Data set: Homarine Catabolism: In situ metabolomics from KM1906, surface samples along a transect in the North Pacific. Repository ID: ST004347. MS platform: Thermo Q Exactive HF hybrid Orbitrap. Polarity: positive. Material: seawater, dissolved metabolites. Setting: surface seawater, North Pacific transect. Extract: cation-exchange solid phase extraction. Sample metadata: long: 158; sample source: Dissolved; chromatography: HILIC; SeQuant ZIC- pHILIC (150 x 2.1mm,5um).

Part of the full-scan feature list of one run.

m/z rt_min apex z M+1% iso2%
112.051 17.21 4.6e4 - - -
296.918 17.21 1.9e4 - - -
129.957 17.21 1.7e4 - - -
70.041 17.23 2.4e4 - - -
106.972 17.23 1.9e4 - - -
151.097 17.23 1.6e4 - - -
73.065 17.24 1.7e4 - - -
231.159 17.24 1.6e4 - - -
502.881 17.26 2.3e4 - - -
506.853 17.26 1.7e4 - - -
212.212 17.26 1.6e4 - - -
213.077 17.26 1.6e4 - - -
220.925 17.27 5.7e4 - - -
478.866 17.27 5.4e4 - - -
164.930 17.27 4.4e4 - - -
277.098 17.27 2.3e4 - - -
228.105 17.27 1.7e4 - - -
444.895 17.27 1.6e4 - - -
137.984 17.29 1.0e5 - - -
356.881 17.29 3.2e4 - - -
186.944 17.29 3.1e4 - - -
148.112 17.29 2.0e4 - - -
351.938 17.29 1.8e4 - - -
378.863 17.31 1.8e4 - - -
316.188 17.31 1.6e4 - - -
230.175 17.31 1.5e4 - - -
124.041 17.32 2.1e4 - - -
78.956 17.34 3.2e4 - - -
234.918 17.35 7.5e4 - - -
203.956 17.35 6.9e4 - - -
218.936 17.35 6.2e4 - - -
367.094 17.35 3.7e4 - - -
127.112 17.35 1.7e4 - - -
374.904 17.37 1.8e4 - - -
166.050 17.38 1.9e4 - - -
384.403 17.38 1.7e4 - - -
140.959 17.40 5.5e4 - - -
250.051 17.40 2.7e4 - - -
333.056 17.40 1.8e4 - - -
110.060 17.41 1.9e4 - - -
418.896 17.41 1.6e4 - - -
274.894 17.43 2.1e4 - - -
142.948 17.45 6.3e4 - - -
77.039 17.45 4.0e4 - - -
334.090 17.45 2.4e4 - - -
101.079 17.45 1.6e4 - - -
90.092 17.46 5.3e4 - - -
274.910 17.46 2.4e4 - - -
279.903 17.46 1.8e4 - - -
230.916 17.46 1.5e4 - - -
202.922 17.48 1.1e5 - - -
144.928 17.48 9.8e4 - - -
168.946 17.48 9.1e4 - - -
300.885 17.48 4.7e4 - - -
240.918 17.48 3.4e4 - - -
120.972 17.48 3.0e4 - - -
242.907 17.48 2.4e4 - - -
211.097 17.48 2.2e4 - - -
304.248 17.48 2.1e4 - - -
452.881 17.49 2.6e4 - - -
208.935 17.49 2.0e4 - - -
404.859 17.49 1.9e4 - - -
111.039 17.51 1.6e4 - - -
268.893 17.52 4.1e4 - - -
186.912 17.52 1.9e4 - - -
137.984 17.55 1.1e5 - - -
162.929 17.55 1.1e5 - - -
278.903 17.55 8.9e4 - - -
280.900 17.55 2.2e4 - - -
230.175 17.55 2.1e4 - - -
315.921 17.55 2.0e4 - - -
227.272 17.55 2.0e4 - - -
294.973 17.55 1.9e4 - - -
202.933 17.55 1.8e4 - - -
173.081 17.55 1.6e4 - - -
375.938 17.57 2.7e4 - - -
96.958 17.59 7.1e4 - - -
136.950 17.62 4.3e4 - - -
193.002 17.63 2.0e4 - - -
214.984 17.63 1.8e4 - - -
323.910 17.68 1.8e4 - - -
562.810 17.71 2.8e4 - - -
544.799 17.71 2.0e4 - - -
368.827 17.71 1.8e4 - - -
517.862 17.74 2.5e4 - - -
520.355 17.74 2.5e4 - - -
425.856 17.74 1.8e4 - - -
89.060 17.74 1.8e4 - - -
280.163 17.74 1.6e4 - - -
403.874 17.74 1.6e4 - - -
117.066 17.74 1.5e4 - - -
382.888 17.76 6.8e4 - - -
149.117 17.76 1.7e4 - - -
307.946 17.77 1.3e5 - - -
340.866 17.79 1.3e5 - - -
568.734 17.79 6.9e4 - - -
319.880 17.79 4.7e4 - - -
179.064 17.79 2.0e4 - - -
302.991 17.79 1.9e4 - - -
202.144 17.79 1.8e4 - - -
